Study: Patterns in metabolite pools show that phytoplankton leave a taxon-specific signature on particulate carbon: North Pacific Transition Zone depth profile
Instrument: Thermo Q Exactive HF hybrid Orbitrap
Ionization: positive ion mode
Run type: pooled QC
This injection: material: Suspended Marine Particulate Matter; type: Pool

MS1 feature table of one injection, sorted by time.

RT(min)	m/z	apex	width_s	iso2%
5.36	176.093	3.1e4	12	-
5.38	358.163	4.4e4	95	-
5.39	215.106	5.4e4	12	-
5.39	302.139	4.5e4	155	-
5.39	111.075	3.4e4	8	-
5.41	530.143	5.7e4	17	-
5.41	204.124	4.3e4	140	-
5.41	220.119	3.4e4	30	-
5.41	140.107	3.0e4	22	-
5.42	283.283	7.2e4	246	-
5.42	428.276	6.5e4	20	-
5.42	331.202	4.6e4	260	-
5.42	422.184	4.5e4	20	-
5.42	425.019	3.2e4	5	-
5.42	366.210	3.0e4	9	-
5.44	401.248	9.6e4	333	-
5.44	240.123	3.2e4	9	-
5.45	208.108	4.3e4	172	-
5.45	249.123	3.3e4	9	-
5.45	234.134	3.2e4	4	-
5.47	84.058	9.1e4	365	-
5.47	197.129	3.5e4	29	-
5.47	241.004	3.5e4	29	-
5.47	272.150	3.2e4	18	-
5.49	160.037	1.4e5	23	-
5.49	175.087	4.9e4	301	-
5.49	95.069	4.7e4	6	-
5.49	299.160	4.1e4	22	-
5.49	152.071	4.0e4	56	-
5.49	209.103	3.6e4	6	-
5.49	138.175	3.5e4	17	-
5.50	161.082	3.3e4	14	-
5.52	422.184	3.4e4	25	-
5.52	225.123	3.0e4	17	-
5.53	313.044	5.4e4	184	-
5.53	78.035	4.5e4	19	-
5.53	274.274	4.1e4	237	-
5.53	137.935	3.8e4	20	-
5.53	506.040	3.6e4	43	-
5.53	90.056	3.6e4	24	-
5.53	301.176	3.6e4	92	-
5.53	220.133	3.0e4	13	-
5.55	280.264	9.3e4	256	-
5.55	353.207	8.1e4	109	-
5.55	336.181	7.8e4	120	-
5.55	138.475	6.4e4	23	-
5.55	357.098	6.1e4	233	-
5.55	137.637	5.8e4	23	-
5.55	189.002	4.6e4	90	-
5.55	249.185	4.0e4	18	-
5.55	187.097	4.0e4	22	-
5.55	413.778	3.9e4	37	-
5.55	95.044	3.4e4	22	-
5.55	112.062	3.1e4	33	-
5.56	279.890	1.4e5	89	-
5.56	195.124	6.4e4	71	-
5.56	244.119	4.4e4	167	-
5.56	126.055	4.4e4	253	-
5.56	316.285	4.2e4	73	-
5.56	227.526	4.2e4	58	-
5.56	115.051	3.8e4	5	-
5.56	353.353	3.6e4	47	-
5.56	188.118	3.4e4	9	-
5.56	240.171	3.3e4	17	-
5.56	424.024	3.1e4	20	-
5.56	121.076	3.1e4	24	-
5.58	119.061	1.3e5	24	-
5.58	328.202	3.1e4	5	-
5.58	91.042	3.0e4	13	-
5.59	96.045	1.8e5	27	-
5.59	218.129	4.4e4	237	-
5.59	261.121	4.4e4	54	-
5.61	403.594	4.2e4	7	-
5.61	147.055	3.2e4	9	-
5.62	296.053	6.1e4	51	-
5.62	153.139	4.3e4	84	-
5.62	326.926	3.8e4	17	-
5.62	194.093	3.7e4	182	-
5.62	488.844	3.1e4	8	-
5.64	139.052	2.2e5	23	-
5.64	93.058	8.3e4	23	-
5.64	407.092	6.1e4	13	-
5.64	142.123	4.0e4	244	-
5.64	235.075	3.7e4	14	-
5.64	114.128	3.5e4	5	-
5.64	112.059	3.2e4	45	-
5.65	196.108	7.3e4	35	-
5.65	149.060	4.5e4	136	-
5.65	197.129	3.6e4	19	-
5.65	188.128	3.5e4	46	-
5.65	270.279	3.1e4	18	-
5.65	147.092	3.0e4	32	-
5.65	169.109	3.0e4	28	-
5.65	184.108	3.0e4	21	-
5.67	397.912	8.6e4	87	-
5.67	243.149	7.9e4	301	-
5.67	97.065	3.8e4	71	-
5.67	330.264	3.6e4	12	-
5.68	223.977	1.2e5	301	-
5.68	196.004	6.6e4	15	-
5.68	356.938	5.6e4	139	-
5.68	283.166	4.2e4	15	-
5.68	210.124	4.1e4	7	-
5.68	284.295	4.1e4	242	-
5.68	177.102	3.4e4	37	-
5.68	244.133	3.3e4	21	-
5.68	318.170	3.1e4	18	-
5.70	297.160	5.7e4	120	-
5.71	213.094	9.8e4	24	-
5.71	158.118	8.4e4	33	-
5.71	399.912	8.1e4	82	-
5.71	124.112	4.6e4	343	-
5.71	133.076	4.3e4	24	-
5.71	145.097	3.9e4	146	-
5.71	328.202	3.9e4	16	-
5.71	203.129	3.7e4	25	-
5.71	274.910	3.4e4	28	-
5.71	154.947	3.1e4	24	-
5.71	108.058	3.1e4	11	-
5.74	98.097	3.2e4	48	-
5.76	117.147	1.7e5	614	-
5.76	406.222	3.4e4	9	-
5.77	180.096	5.0e4	22	-
5.77	182.109	4.9e4	18	-
5.77	144.077	3.7e4	66	-
5.77	274.151	3.2e4	7	-
5.79	278.212	7.9e4	345	-
5.79	134.090	7.2e4	27	-
5.79	135.097	6.3e4	28	-
5.79	207.018	4.5e4	144	-
5.79	186.222	3.2e4	12	-
5.80	226.180	3.2e4	26	-
5.82	277.890	1.4e5	80	-
5.82	133.084	4.9e4	27	-
5.82	108.057	3.8e4	152	-
5.82	342.218	3.2e4	29	-
5.83	184.073	1.3e5	22	-
5.83	370.234	6.8e4	106	-
5.83	114.128	3.5e4	18	-
5.83	311.021	3.3e4	9	-
5.85	150.091	4.1e4	29	-
5.85	98.080	3.1e4	28	-
5.86	191.129	4.4e4	264	-
5.88	240.124	3.6e4	21	-
5.91	193.134	1.3e5	257	-
5.91	213.094	1.1e5	9	-
5.91	354.051	3.6e4	20	-
5.91	275.075	3.5e4	18	-
5.91	249.185	3.2e4	9	-
5.92	328.842	3.1e4	22	-
5.94	210.113	3.5e4	24	-
5.94	159.092	3.1e4	7	-
5.94	203.129	3.1e4	13	-
5.96	106.053	3.3e4	25	-
5.97	104.107	3.5e4	27	-
5.99	187.098	3.0e4	16	-
6.00	103.055	5.6e4	30	-
6.00	128.107	3.8e4	50	-
6.00	144.081	3.1e4	32	-
6.03	343.150	7.7e4	40	-
6.03	279.019	3.3e4	5	-
6.05	218.139	9.5e4	41	-
6.05	121.084	6.6e4	27	-
6.05	328.202	3.3e4	6	-
6.05	156.113	3.2e4	12	-
6.06	424.024	3.7e4	13	-
6.09	200.049	1.3e5	52	-
6.09	167.089	7.6e4	21	-
6.09	128.131	4.3e4	29	-
6.09	186.944	3.2e4	6	-
6.09	156.138	3.2e4	50	-
6.11	179.118	4.8e4	104	-
6.12	73.077	7.1e4	8	-
6.12	104.107	3.3e4	30	-
6.14	95.044	4.4e4	39	-
6.15	423.121	3.1e4	16	-
6.17	174.137	9.5e4	25	-
6.17	174.103	3.7e4	55	-
6.17	121.076	3.0e4	20	-
6.18	107.050	4.3e4	70	-
6.18	244.133	3.6e4	15	-
6.21	213.094	9.3e4	11	-
6.21	251.985	3.7e4	13	-
6.23	131.163	4.6e4	123	-
6.23	210.124	3.5e4	18	-
6.23	336.148	3.0e4	6	-
6.24	192.123	6.4e4	30	-
6.24	188.092	5.3e4	30	-
6.24	176.093	3.6e4	37	-
6.24	284.197	3.2e4	14	-
6.28	188.128	3.8e4	24	-
6.28	167.101	3.7e4	38	-
6.28	209.129	3.3e4	28	-
6.28	147.055	3.2e4	28	-
6.29	240.143	7.3e4	116	-
6.29	197.129	3.5e4	42	-
6.31	445.666	3.3e4	7	-
6.31	150.091	3.2e4	16	-
6.32	220.119	3.8e4	48	-
6.32	446.865	3.5e4	23	-
